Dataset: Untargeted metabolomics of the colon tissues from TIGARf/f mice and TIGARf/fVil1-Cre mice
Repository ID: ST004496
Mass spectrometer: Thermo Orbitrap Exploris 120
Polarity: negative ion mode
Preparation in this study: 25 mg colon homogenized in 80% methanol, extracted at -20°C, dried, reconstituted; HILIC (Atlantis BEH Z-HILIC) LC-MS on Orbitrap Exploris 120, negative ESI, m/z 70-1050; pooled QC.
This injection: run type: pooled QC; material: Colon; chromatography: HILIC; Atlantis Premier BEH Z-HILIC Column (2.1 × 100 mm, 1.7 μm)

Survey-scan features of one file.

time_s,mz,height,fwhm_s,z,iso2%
258,126.905,3.1e5,3,-,-
258,130.087,1.7e5,5,-,-
258,298.130,2.9e4,10,-,-
258,531.004,2.6e4,3,-,-
258,896.985,3.7e4,21,-,-
258,80.002,2.3e4,5,-,-
258,504.983,3.9e4,17,-,-
258,344.958,2.3e4,18,-,-
259,128.035,4.6e5,3,-,-
259,284.029,5.6e4,14,-,-
259,669.919,3.5e4,20,-,-
259,815.984,2.6e4,3,-,-
259,662.946,2.4e4,11,-,-
259,179.056,3.8e5,2,-,-
259,511.939,2.5e4,2,-,-
260,194.906,4.1e5,2,-,-
260,272.472,3.8e4,3,-,-
260,201.019,2.4e4,2,-,-
260,342.984,2.6e4,4,-,-
260,531.035,2.5e4,25,-,-
260,365.031,2.9e5,80,-,-
260,694.958,3.2e4,7,-,-
260,240.871,2.3e4,4,-,-
260,116.072,1.7e5,52,-,-
260,614.013,3.5e4,9,-,-
260,606.914,3.3e4,3,-,-
260,260.981,2.3e4,5,-,-
261,566.923,3.0e4,12,-,-
261,161.022,2.6e4,4,-,-
261,135.031,7.5e4,3,-,-
261,119.947,2.4e5,5,-,-
261,651.981,3.0e4,11,-,-
261,635.926,2.8e4,2,-,-
261,612.043,2.7e4,27,-,-
261,790.938,3.0e4,28,-,-
262,529.038,1.6e5,41,-,-
262,474.978,3.2e4,4,-,-
262,730.929,3.0e4,14,-,-
262,135.031,7.1e4,2,-,-
262,774.964,4.0e4,18,-,-
